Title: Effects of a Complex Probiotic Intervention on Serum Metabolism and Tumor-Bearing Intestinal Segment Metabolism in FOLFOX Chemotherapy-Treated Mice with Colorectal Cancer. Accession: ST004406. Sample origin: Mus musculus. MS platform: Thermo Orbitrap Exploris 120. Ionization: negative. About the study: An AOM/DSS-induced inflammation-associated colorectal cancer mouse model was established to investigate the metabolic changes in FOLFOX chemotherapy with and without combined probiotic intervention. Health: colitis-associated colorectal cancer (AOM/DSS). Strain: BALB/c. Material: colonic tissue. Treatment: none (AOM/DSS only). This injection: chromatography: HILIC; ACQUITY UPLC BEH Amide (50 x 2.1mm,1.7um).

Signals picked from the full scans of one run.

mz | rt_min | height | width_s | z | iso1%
666.057 | 0.19 | 8.3e5 | 2 | 1 | 48
117.020 | 0.21 | 6.1e5 | 2 | - | -
257.968 | 0.22 | 6.9e5 | 2 | - | -
473.281 | 0.22 | 6.8e5 | 3 | - | -
333.006 | 0.22 | 6.8e5 | 2 | - | -
183.004 | 0.22 | 2.5e5 | 4 | - | -
255.019 | 0.22 | 2.5e5 | 2 | - | -
338.041 | 0.22 | 1.2e5 | 2 | - | -
410.160 | 0.23 | 8.5e5 | 2 | - | -
426.134 | 0.23 | 6.1e5 | 2 | - | -
203.001 | 0.23 | 6.1e5 | 4 | - | -
393.063 | 0.23 | 2.1e5 | 3 | - | -
239.996 | 0.24 | 1.9e5 | 4 | - | -
707.527 | 0.25 | 8.7e5 | 5 | - | -
217.017 | 0.25 | 8.2e5 | 3 | - | -
166.040 | 0.25 | 6.2e5 | 3 | - | -
209.154 | 0.25 | 5.2e5 | 3 | - | -
167.037 | 0.25 | 4.2e5 | 3 | - | -
535.271 | 0.25 | 3.8e5 | 2 | - | -
821.185 | 0.25 | 3.5e5 | 3 | - | -
225.024 | 0.27 | 8.9e5 | 3 | - | -
373.043 | 0.27 | 5.1e5 | 3 | - | -
233.012 | 0.27 | 5.1e5 | 3 | - | -
194.905 | 0.27 | 4.8e5 | 7 | - | -
537.286 | 0.27 | 4.7e5 | 3 | - | -
242.175 | 0.27 | 3.9e5 | 4 | - | -
233.154 | 0.27 | 3.2e5 | 2 | - | -
157.123 | 0.27 | 2.4e5 | 5 | - | -
392.032 | 0.27 | 2.0e5 | 4 | - | -
261.054 | 0.27 | 1.6e5 | 4 | - | -
82.954 | 0.28 | 9.2e5 | 5 | - | -
215.001 | 0.28 | 5.5e5 | 11 | - | -
299.025 | 0.28 | 4.3e5 | 3 | - | -
84.951 | 0.28 | 3.7e5 | 4 | - | -
279.028 | 0.28 | 3.1e5 | 4 | - | -
230.023 | 0.28 | 3.0e5 | 3 | - | -
134.894 | 0.28 | 2.9e5 | 3 | - | -
218.996 | 0.28 | 2.6e5 | 4 | - | -
225.061 | 0.29 | 6.5e5 | 3 | - | -
129.019 | 0.29 | 5.3e5 | 3 | - | -
137.024 | 0.31 | 8.1e5 | 3 | - | -
191.019 | 0.32 | 5.4e5 | 4 | - | -
427.250 | 0.33 | 5.4e5 | 5 | - | -
220.061 | 0.34 | 9.1e5 | 3 | - | -
496.245 | 0.34 | 7.4e5 | 13 | - | -
429.186 | 0.34 | 4.5e5 | 3 | - | -
120.975 | 0.34 | 4.1e5 | 5 | - | -
309.002 | 0.36 | 9.6e5 | 3 | - | -
256.996 | 0.36 | 7.6e5 | 2 | - | -
293.247 | 0.36 | 5.3e5 | 4 | - | -
345.280 | 0.36 | 4.1e5 | 5 | - | -
423.219 | 0.37 | 9.3e5 | 5 | - | -
401.208 | 0.37 | 8.8e5 | 8 | - | -
498.305 | 0.37 | 8.5e5 | 3 | - | -
248.040 | 0.37 | 4.7e5 | 5 | - | -
390.225 | 0.37 | 4.4e5 | 3 | - | -
206.045 | 0.37 | 2.8e5 | 6 | - | -
162.055 | 0.37 | 2.3e5 | 4 | - | -
160.024 | 0.38 | 8.8e5 | 4 | - | -
379.224 | 0.38 | 7.0e5 | 10 | - | -
197.154 | 0.38 | 6.5e5 | 4 | - | -
223.169 | 0.38 | 6.3e5 | 4 | - | -
665.303 | 0.38 | 5.6e5 | 3 | - | -
112.954 | 0.38 | 5.5e5 | 3 | - | -
239.201 | 0.38 | 5.1e5 | 3 | - | -
95.952 | 0.38 | 4.1e5 | 4 | - | -
148.040 | 0.38 | 4.0e5 | 13 | - | -
498.260 | 0.38 | 3.0e5 | 11 | - | -
382.221 | 0.39 | 9.8e5 | 3 | - | -
401.289 | 0.39 | 8.7e5 | 3 | - | -
353.208 | 0.39 | 7.9e5 | 7 | - | -
766.507 | 0.39 | 7.9e5 | 11 | 1 | 53
420.177 | 0.39 | 7.2e5 | 3 | - | -
790.505 | 0.39 | 5.9e5 | 11 | 1 | 67
312.002 | 0.39 | 5.4e5 | 3 | - | -
203.045 | 0.39 | 5.1e5 | 3 | - | -
521.248 | 0.39 | 4.6e5 | 12 | - | -
377.209 | 0.39 | 4.5e5 | 9 | - | -
406.220 | 0.39 | 3.9e5 | 3 | - | -
387.250 | 0.39 | 3.4e5 | 9 | - | -
185.154 | 0.39 | 3.3e5 | 3 | - | -
176.035 | 0.39 | 3.2e5 | 3 | - | -
804.514 | 0.39 | 2.7e5 | 5 | - | -
475.264 | 0.39 | 2.7e5 | 11 | - | -
248.055 | 0.40 | 9.2e5 | 2 | - | -
557.288 | 0.40 | 9.1e5 | 3 | - | -
277.180 | 0.40 | 6.4e5 | 2 | - | -
832.493 | 0.40 | 6.3e5 | 2 | - | -
91.055 | 0.40 | 6.0e5 | 3 | - | -
811.546 | 0.40 | 4.4e5 | 5 | - | -
300.261 | 0.40 | 3.8e5 | 4 | - | -
759.514 | 0.40 | 3.7e5 | 9 | - | -
794.538 | 0.40 | 2.3e5 | 7 | - | -
855.499 | 0.41 | 7.7e5 | 4 | 1 | 52
881.515 | 0.41 | 7.2e5 | 4 | - | -
365.266 | 0.41 | 5.6e5 | 11 | - | -
744.524 | 0.41 | 4.2e5 | 9 | - | -
248.972 | 0.41 | 3.1e5 | 11 | - | -
219.174 | 0.41 | 2.3e5 | 44 | - | -
380.227 | 0.41 | 2.2e5 | 3 | - | -
